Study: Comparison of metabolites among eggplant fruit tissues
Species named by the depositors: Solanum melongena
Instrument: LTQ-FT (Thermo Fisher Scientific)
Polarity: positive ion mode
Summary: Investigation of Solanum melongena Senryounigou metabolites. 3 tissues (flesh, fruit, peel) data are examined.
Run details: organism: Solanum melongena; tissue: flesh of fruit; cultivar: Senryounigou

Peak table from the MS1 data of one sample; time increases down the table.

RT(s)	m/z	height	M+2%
225	608.273	4.4e2	-
225	551.341	4.0e2	-
225	1147.813	4.0e2	-
225	551.866	3.0e2	-
228	551.854	1.8e3	-
228	377.041	9.5e2	-
228	550.829	5.4e2	-
228	570.327	4.4e2	-
228	377.031	3.8e2	-
228	607.264	3.8e2	-
231	1139.700	3.0e2	-
238	1125.685	3.1e2	-
241	324.207	9.3e2	-
241	391.274	5.6e2	-
241	1119.645	4.8e2	-
241	1103.791	3.5e2	-
241	377.031	2.4e2	-
244	612.209	4.7e2	-
244	559.353	3.6e2	-
251	811.944	3.5e2	-
251	380.047	2.4e2	-
255	540.947	1.3e3	-
255	376.019	9.8e2	-
255	378.016	9.1e2	-
255	810.898	8.7e2	-
255	611.288	6.3e2	-
255	1147.719	3.8e2	-
255	811.331	3.7e2	-
255	324.195	2.2e2	-
258	324.199	4.6e2	-
258	1119.555	2.7e2	-
258	810.288	2.6e2	-
261	436.343	1.3e3	-
261	198.186	5.3e2	-
261	810.984	3.4e2	-
261	540.926	2.7e2	-
261	391.264	2.7e2	-
261	378.003	2.3e2	-
264	1119.694	9.7e2	-
264	236.184	8.4e2	-
264	188.017	5.3e2	-
264	267.236	4.5e2	-
264	1119.601	3.8e2	-
264	188.018	3.5e2	-
264	609.332	2.0e2	-
267	552.355	1.0e3	-
267	1102.826	6.0e2	-
267	818.413	5.2e2	-
267	382.029	5.0e2	-
267	224.186	4.9e2	-
267	607.267	4.4e2	-
267	405.209	3.9e2	-
267	1139.701	3.4e2	-
267	811.873	2.6e2	-
270	1104.713	5.3e2	-
274	378.016	8.8e2	-
274	810.392	7.6e2	-
274	235.185	6.1e2	-
274	1146.807	5.7e2	-
274	551.374	3.8e2	-
274	235.187	3.7e2	-
277	235.184	9.9e2	-
277	198.185	7.2e2	-
288	265.006	2.2e3	-
288	562.294	1.5e3	-
293	425.952	2.9e3	-
293	610.269	1.9e3	-
293	562.316	1.9e3	-
293	197.043	1.8e3	-
296	280.993	2.4e3	-
296	192.064	2.4e3	-
296	265.021	2.1e3	-
301	609.255	1.6e3	-
305	1212.781	2.3e3	-
305	391.285	1.7e3	-
311	625.277	1.5e3	-
311	1118.727	1.1e3	-
311	378.025	7.7e2	-
314	376.029	9.9e2	-
314	810.372	8.4e2	-
314	376.044	8.1e2	-
314	235.175	6.9e2	-
314	376.019	5.2e2	-
330	1140.618	2.6e3	-
330	1140.745	1.9e3	-
332	1140.702	2.4e3	-
335	794.664	2.8e3	-
335	290.841	2.7e3	-
335	458.756	2.5e3	-
335	374.814	1.7e3	-
337	374.799	2.6e3	-
337	429.241	2.6e3	-
337	630.690	2.6e3	-
337	542.712	1.9e3	-
337	206.880	1.3e3	-
352	147.074	2.4e3	-
367	284.134	2.6e3	-
370	446.187	2.8e3	-
372	325.088	2.7e3	-
372	162.558	2.4e3	-
372	487.156	9.6e2	-
374	666.245	2.8e3	-
374	162.551	2.6e3	-
374	487.150	2.4e3	-
374	289.092	2.2e3	-
374	381.067	1.4e3	-
376	204.087	2.4e3	-
376	361.133	1.4e3	-
376	342.131	1.3e3	-
378	885.248	2.7e3	-
380	235.180	2.0e3	-
380	219.026	1.7e3	-
382	360.132	2.2e3	-
382	190.537	1.1e3	-
384	702.251	1.3e3	-
384	190.539	1.2e3	-
384	380.039	8.2e2	-
387	383.078	1.7e3	-
387	381.094	1.1e3	-
387	378.016	1.0e3	-
387	376.019	9.0e2	-
389	343.124	2.4e3	-
389	723.214	1.7e3	-
389	360.138	1.4e3	-
389	204.088	1.2e3	-
389	1101.537	6.7e2	-
392	489.193	2.9e3	-
392	360.159	2.2e3	-
392	1101.783	1.3e3	-
394	702.233	2.7e3	-
394	724.201	2.5e3	-
394	702.284	2.4e3	-
394	360.132	2.1e3	-
394	723.233	2.0e3	-
394	723.161	1.9e3	-
394	1044.312	1.4e3	-
394	351.125	9.8e2	-
394	235.177	8.7e2	-
394	180.074	6.8e2	-
394	381.036	6.7e2	-
396	360.163	1.1e3	-
396	378.043	8.8e2	-
399	1101.618	1.0e3	-
427	810.394	1.1e3	-
427	376.018	1.1e3	-
433	284.099	1.3e3	-
433	611.287	8.8e2	-
435	423.017	1.2e3	-
435	610.234	6.1e2	-
438	1119.693	1.0e3	-
438	1119.774	9.0e2	-
438	1119.820	8.3e2	-
438	1104.713	7.1e2	-
438	625.292	3.9e2	-
441	906.430	2.6e3	-
441	376.028	2.1e3	89
441	1120.734	1.5e3	-
441	378.016	1.1e3	-
441	376.019	1.1e3	-
441	377.041	9.6e2	-
441	380.042	8.1e2	-
441	811.376	6.9e2	-
441	609.213	6.0e2	-
441	230.992	5.5e2	-
443	1101.536	9.3e2	-
443	377.043	7.8e2	-
443	1140.613	7.5e2	-
443	380.022	6.7e2	-
443	626.281	6.7e2	-
446	609.320	5.2e2	-
446	1119.632	5.0e2	-
446	1119.556	3.4e2	-
449	551.352	1.4e3	-
449	235.176	9.2e2	-
449	198.185	6.5e2	-
449	188.016	4.7e2	-
449	610.268	4.3e2	-
452	391.285	2.6e3	-
452	811.921	2.3e3	-
452	1139.615	1.2e3	-
452	1118.773	1.2e3	-
452	1123.674	1.1e3	-
452	1103.674	6.4e2	-
452	1120.692	4.6e2	-
452	810.507	3.8e2	-
455	1139.701	1.4e3	-
455	1146.760	1.3e3	-
455	1118.814	1.2e3	-
455	376.026	1.1e3	-
455	610.259	1.1e3	-
455	304.641	8.6e2	-
455	405.197	7.3e2	-
455	376.032	6.8e2	-
455	1102.581	5.9e2	-
458	249.206	1.2e3	-
458	1103.792	3.4e2	-
458	377.048	2.7e2	-
464	1147.761	9.8e2	-
464	382.029	6.2e2	-
473	436.343	6.6e2	-
473	325.113	5.6e2	-
473	360.150	4.1e2	-
476	249.206	9.2e2	-
476	378.050	5.6e2	-
476	380.012	2.9e2	-
479	392.287	4.5e2	-
479	551.332	2.9e2	-
482	540.947	1.2e3	-
482	236.184	6.8e2	-
482	391.274	5.0e2	-
482	1102.578	4.5e2	-
485	376.019	8.5e2	-
485	610.247	5.5e2	-
485	1102.827	5.3e2	-
485	405.203	4.6e2	-
485	380.026	3.9e2	-
485	810.986	3.4e2	-
485	609.217	2.6e2	-
489	552.355	5.6e2	-
495	541.281	7.9e2	-
495	188.018	3.2e2	-
498	378.016	9.2e2	-
498	610.311	6.0e2	-
501	376.019	9.8e2	-
501	508.363	6.4e2	-
501	198.185	5.6e2	-
501	325.113	4.8e2	-
501	392.287	3.9e2	-
501	266.231	3.5e2	-
501	811.354	3.1e2	-
501	379.029	2.8e2	-
504	204.087	6.6e2	-
504	376.053	3.8e2	-
507	625.262	3.2e2	-
517	1494.593	6.1e2	-
517	325.113	5.5e2	-
517	392.288	4.3e2	-
517	189.015	3.4e2	-
517	376.013	3.2e2	-
520	1118.554	4.9e2	-
520	382.030	4.3e2	-
520	1103.621	3.5e2	-
520	1119.641	2.9e2	-
523	812.420	5.2e2	-
523	811.391	4.7e2	-
529	391.295	4.6e2	-
529	204.087	4.0e2	-
532	551.854	1.4e3	-
532	810.394	9.9e2	-
532	609.218	3.4e2	-
532	405.184	3.0e2	-
532	1119.601	2.4e2	-
538	609.320	4.7e2	-
538	405.211	3.3e2	-
538	469.355	3.1e2	-
538	1139.475	3.0e2	-
545	182.081	3.1e2	-
548	235.181	2.8e3	-
548	810.984	3.8e2	-
554	198.185	6.5e2	-
558	1142.660	3.5e2	-
561	551.340	3.5e2	-
561	378.010	2.8e2	-
567	625.260	2.3e2	-
571	540.947	1.0e3	-
571	551.331	4.5e2	-
571	811.392	4.0e2	-
571	1119.553	2.6e2	-
574	379.046	2.5e2	-
577	376.019	7.9e2	-
577	1120.784	3.8e2	-
580	236.184	6.1e2	-
580	1148.761	4.2e2	-
583	325.114	4.1e2	-
587	378.016	7.9e2	-
587	1140.746	3.9e2	-
587	607.265	3.7e2	-
587	810.297	3.0e2	-
593	811.354	3.7e2	-
593	304.648	3.7e2	-
596	551.363	3.7e2	-
599	378.029	4.5e2	-
599	405.454	3.8e2	-
599	1118.857	3.2e2	-
599	610.268	3.1e2	-
606	1139.702	9.2e2	-
606	376.019	7.7e2	-
606	249.206	7.5e2	-
606	405.203	4.9e2	-
606	308.001	4.1e2	-
606	325.113	2.8e2	-
606	1119.638	2.3e2	-
609	1120.779	3.0e2	-
612	436.342	1.0e3	-
612	324.207	7.9e2	-
615	540.929	3.0e2	-
618	540.947	1.3e3	-
618	609.216	3.3e2	-
628	379.039	1.4e3	-
628	1141.661	1.3e3	-
628	378.016	9.1e2	-
628	324.207	6.2e2	-
628	811.393	4.2e2	-
628	625.291	3.6e2	-
628	391.264	3.3e2	-
631	613.160	2.4e3	-
631	610.270	4.6e2	-
631	379.045	3.2e2	-
631	376.058	2.6e2	-
631	405.454	2.6e2	-
634	307.083	1.8e3	-
634	611.289	5.4e2	-
634	608.274	3.4e2	-
640	1103.790	6.2e2	-
640	551.373	5.4e2	-
640	1103.673	4.4e2	-
649	236.184	6.6e2	-
652	266.232	6.7e2	-
652	812.419	6.0e2	-
652	379.030	3.1e2	-
665	811.329	5.4e2	-
665	391.265	2.7e2	-
667	1147.761	1.4e3	-
667	405.203	4.6e2	-
667	1146.804	3.9e2	-
667	391.277	3.0e2	-
671	324.207	8.2e2	-
673	378.016	1.0e3	-
673	1118.594	6.9e2	-
673	1124.685	6.7e2	-
673	198.185	4.8e2	-
676	610.234	7.0e2	-
676	551.833	3.5e2	-
679	1146.758	2.1e3	-
683	377.040	8.0e2	-
683	189.015	5.7e2	-
683	1140.705	5.6e2	-
686	391.285	2.6e3	-
686	376.019	9.8e2	-
686	1119.777	8.6e2	-
686	405.197	6.5e2	-
686	1101.823	5.6e2	-
686	470.358	5.5e2	-
686	376.053	4.6e2	-
686	1146.717	3.9e2	-
689	810.441	1.7e3	-
689	380.023	5.7e2	-
689	1103.626	5.1e2	-
689	1120.826	3.4e2	-
692	609.267	1.5e3	-
692	810.395	1.1e3	-
692	810.484	7.8e2	-
692	810.850	5.9e2	-
694	173.128	2.4e3	-
694	610.311	1.2e3	-
694	610.300	1.2e3	-
697	1102.619	1.4e3	-
697	304.634	1.3e3	-
697	609.229	1.2e3	-
697	304.641	1.1e3	-
697	377.033	8.0e2	-
697	609.203	5.2e2	-
697	405.448	4.4e2	-
700	1101.745	2.1e3	-
700	1124.690	9.8e2	-
702	380.301	1.2e3	-
702	611.287	9.6e2	-
702	378.016	9.4e2	-
702	610.247	6.9e2	-
702	810.986	6.0e2	-
705	810.874	1.6e3	-
705	249.206	8.5e2	-
705	391.291	7.5e2	-
709	1104.713	9.8e2	-
711	1118.773	1.3e3	-
711	810.897	1.2e3	-
714	198.185	5.9e2	-
714	551.331	4.7e2	-
717	1147.761	1.4e3	-
717	810.963	1.3e3	-
717	1118.638	9.5e2	-
717	609.320	5.8e2	-
717	235.173	5.6e2	-
720	1233.795	1.5e3	-
720	324.207	1.1e3	-
720	1102.826	5.9e2	-
720	470.359	4.7e2	-
723	380.301	1.6e3	-
723	376.019	9.4e2	-
723	380.023	7.1e2	-
726	1119.693	9.2e2	-
726	610.268	4.0e2	-
732	551.854	1.6e3	-
732	810.482	4.8e2	-
735	249.206	8.7e2	-
735	1119.777	7.8e2	-
735	294.264	6.0e2	-
738	378.016	1.2e3	-
738	377.042	7.8e2	-
738	1123.774	3.6e2	-
